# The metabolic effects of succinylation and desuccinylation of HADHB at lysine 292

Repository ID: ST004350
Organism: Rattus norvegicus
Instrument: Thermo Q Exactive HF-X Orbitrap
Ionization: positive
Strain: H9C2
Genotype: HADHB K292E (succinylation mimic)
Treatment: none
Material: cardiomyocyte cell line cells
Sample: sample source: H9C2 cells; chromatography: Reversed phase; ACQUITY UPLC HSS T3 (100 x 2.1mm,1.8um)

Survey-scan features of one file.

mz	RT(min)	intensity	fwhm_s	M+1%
554.4594	7.89	1.4e6	6	33
499.3584	7.89	1.1e6	4	-
733.5477	7.91	1.5e6	8	-
879.6422	7.91	1.1e6	7	55
487.3605	7.92	8.5e6	5	25
524.4535	7.93	1.6e6	6	27
510.4350	7.93	9.6e5	6	32
517.3493	7.95	4.6e6	6	29
479.3921	7.95	9.7e5	5	34
443.3361	7.96	1.5e6	8	-
906.6737	8.02	1.0e6	5	57
883.5760	8.02	9.3e5	5	50
862.6401	8.03	2.5e6	5	55
867.5980	8.03	1.8e6	5	48
818.6240	8.05	5.8e6	5	46
823.5745	8.05	4.1e6	5	45
839.5468	8.05	2.0e6	5	45
835.6032	8.05	1.3e6	14	60
779.5491	8.06	7.9e6	5	49
795.5268	8.06	2.9e6	5	42
830.6598	8.06	9.1e5	10	63
774.5963	8.07	1.1e7	5	45
751.4962	8.07	4.1e6	7	38
707.4655	8.10	7.1e6	6	40
716.5510	8.10	1.8e6	13	41
714.5702	8.10	1.1e6	5	50
76.2805	8.10	9.6e5	5	-
670.5454	8.12	1.6e6	5	44
791.5801	8.13	1.2e6	19	-
656.5282	8.13	9.6e5	6	55
598.4890	8.19	9.0e6	8	34
619.4159	8.20	4.0e6	8	35
124.0869	8.25	4.1e6	3	6
554.4600	8.28	6.1e6	9	33
575.3908	8.28	2.5e6	8	31
124.0869	8.38	7.8e6	5	6
876.6666	8.39	1.4e6	5	43
881.6195	8.39	1.3e6	5	49
837.5915	8.40	3.8e6	5	47
832.6326	8.40	2.9e6	6	49
735.5191	8.40	1.3e6	6	46
853.5609	8.40	1.3e6	6	44
83.0610	8.40	1.3e6	11	-
730.5653	8.40	9.7e5	5	41
788.6117	8.42	7.5e6	7	46
793.5672	8.42	7.3e6	6	45
686.5388	8.42	2.4e6	7	47
809.5279	8.43	2.1e6	6	-
765.5121	8.44	4.0e6	7	46
642.5165	8.46	4.3e6	7	38
721.4874	8.48	7.4e6	7	39
728.5871	8.48	1.3e6	6	43
598.4890	8.51	4.7e6	8	32
677.4572	8.58	7.6e6	8	37
684.5639	8.58	1.6e6	6	39
640.5382	8.59	1.4e6	11	-
429.2409	8.63	1.2e6	5	-
413.2663	8.63	1.1e6	5	28
633.4348	8.65	8.8e6	8	39
85.0766	8.65	1.5e6	11	-
111.0919	8.66	2.2e6	14	6
97.0763	8.67	5.9e6	24	5
626.5186	8.68	9.0e5	12	-
401.2873	8.75	1.1e7	3	-
102.1281	8.75	1.0e7	2	-
775.5405	8.75	9.8e6	4	-
793.5613	8.75	8.5e6	2	-
770.5735	8.75	7.1e6	2	-
706.5969	8.75	6.3e6	7	-
738.5458	8.75	5.9e6	3	-
774.6031	8.75	5.8e6	6	28
127.1233	8.75	5.8e6	3	-
101.0712	8.75	5.2e6	3	-
146.9801	8.75	5.2e6	4	-
717.5879	8.75	5.0e6	5	-
716.5633	8.75	4.9e6	5	-
748.5888	8.75	4.0e6	5	-
397.3329	8.75	3.7e6	4	-
721.5598	8.75	3.6e6	5	-
719.5877	8.75	3.4e6	5	-
890.6806	8.75	2.8e6	3	-
846.6543	8.75	2.5e6	3	-
112.0507	8.75	2.3e6	9	-
731.6094	8.76	1.1e7	7	-
429.2410	8.76	1.1e7	2	-
776.5541	8.76	8.8e6	6	52
701.5635	8.76	7.5e6	6	-
720.5415	8.76	6.9e6	5	-
689.5618	8.76	5.7e6	5	-
373.2361	8.76	3.5e6	4	-
84.5077	8.76	3.0e6	5	-
729.5848	8.76	2.8e6	5	-
138.1277	8.76	2.2e6	2	-
78.1734	8.76	1.9e6	7	-
329.2094	8.76	1.9e6	6	-
172.9754	8.76	1.6e6	3	-
417.2616	8.76	1.5e6	3	-
84.5104	8.76	1.5e6	4	-
104.0307	8.77	1.1e7	4	-
123.0412	8.77	1.0e7	3	-
157.9881	8.77	9.2e6	4	-
746.5619	8.77	8.6e6	5	64
154.0051	8.77	8.1e6	4	-
401.7655	8.77	7.5e6	4	-
121.0235	8.77	6.5e6	3	-
114.5586	8.77	6.4e6	3	-
478.3283	8.77	6.4e6	6	-
164.0667	8.77	6.4e6	4	-
140.9854	8.77	6.3e6	4	-
100.5102	8.77	6.2e6	2	-
102.5326	8.77	6.2e6	3	-
466.3294	8.77	6.0e6	6	-
412.7769	8.77	5.6e6	5	-
772.5858	8.77	4.8e6	5	-
185.0217	8.77	3.9e6	3	-
241.0260	8.77	3.6e6	3	-
99.5314	8.77	3.3e6	5	-
313.9635	8.77	3.2e6	2	-
205.0171	8.77	3.2e6	4	-
372.9618	8.77	3.2e6	3	-
374.9620	8.77	3.1e6	2	-
143.9808	8.77	3.1e6	5	-
103.0321	8.77	2.9e6	4	-
522.3569	8.77	2.7e6	5	-
675.5397	8.77	2.6e6	5	-
158.9727	8.77	2.6e6	3	-
278.9714	8.77	2.4e6	21	-
339.2903	8.77	2.4e6	5	-
195.0316	8.77	2.3e6	5	-
583.3251	8.77	2.3e6	4	-
353.3098	8.77	2.2e6	19	-
464.3147	8.77	2.1e6	6	-
417.3415	8.77	2.0e6	5	-
445.4077	8.77	1.9e6	6	-
98.9619	8.77	1.7e6	9	-
380.3369	8.77	1.7e6	9	-
389.7281	8.77	1.7e6	11	-
390.2289	8.77	1.6e6	5	-
87.3983	8.77	1.5e6	4	-
270.2792	8.77	1.2e6	7	-
752.5599	8.78	1.1e7	8	-
400.7656	8.78	1.1e7	5	54
133.0328	8.78	8.8e6	4	-
407.7538	8.78	8.8e6	5	43
198.0163	8.78	8.7e6	4	-
183.0095	8.78	8.5e6	4	-
242.2840	8.78	7.5e6	5	-
84.0812	8.78	7.4e6	3	-
180.0438	8.78	6.5e6	6	-
358.3684	8.78	5.5e6	8	-
207.0169	8.78	5.5e6	4	-
199.0141	8.78	5.4e6	3	-
270.3145	8.78	5.0e6	5	-
778.5731	8.78	4.4e6	6	-
391.7771	8.78	4.3e6	6	-
115.9646	8.78	4.3e6	5	-
393.7391	8.78	3.7e6	6	63
718.5315	8.78	3.6e6	7	-
496.3416	8.78	3.3e6	6	-
241.0501	8.78	3.2e6	5	-
394.7483	8.78	3.0e6	5	-
92.5039	8.78	3.0e6	3	-
308.0901	8.78	2.7e6	7	-
398.7610	8.78	2.6e6	5	-
402.7352	8.78	2.1e6	8	-
149.5055	8.78	2.0e6	10	-
274.0918	8.78	1.8e6	4	-
171.0764	8.78	1.4e6	8	-
184.0728	8.80	8.9e6	7	-
744.5454	8.80	6.5e6	5	-
237.9446	8.80	3.8e6	12	-
344.2625	8.80	3.4e6	9	-
420.7623	8.80	3.1e6	7	-
110.0103	8.80	2.9e6	4	-
777.5664	8.80	2.4e6	8	-
757.5595	8.80	2.1e6	5	-
438.2989	8.80	2.0e6	5	-
84.0580	8.80	1.3e6	8	-
274.2736	8.80	9.6e5	5	-
84.0448	8.81	7.0e6	53	-
206.9914	8.81	4.5e6	16	-
150.5055	8.81	3.3e6	19	-
166.0862	8.81	3.2e6	12	-
284.2950	8.81	1.7e6	10	-
126.0218	8.81	1.2e6	8	-
352.3055	8.82	8.2e6	42	-
146.1654	8.82	4.8e6	9	-
396.3317	8.82	4.4e6	20	-
115.0160	8.82	4.3e6	9	-
343.2869	8.82	1.6e6	4	-
313.2744	8.82	1.3e6	5	-
114.5189	8.82	1.1e6	5	-
106.0500	8.82	9.7e5	6	-
204.9949	8.83	6.9e6	12	-
370.3539	8.83	3.2e6	17	-
208.9909	8.83	2.7e6	12	-
348.0694	8.83	2.2e6	14	-
116.0150	8.85	3.1e6	8	-
93.5041	8.85	2.5e6	8	-
120.0808	8.85	1.7e6	11	-
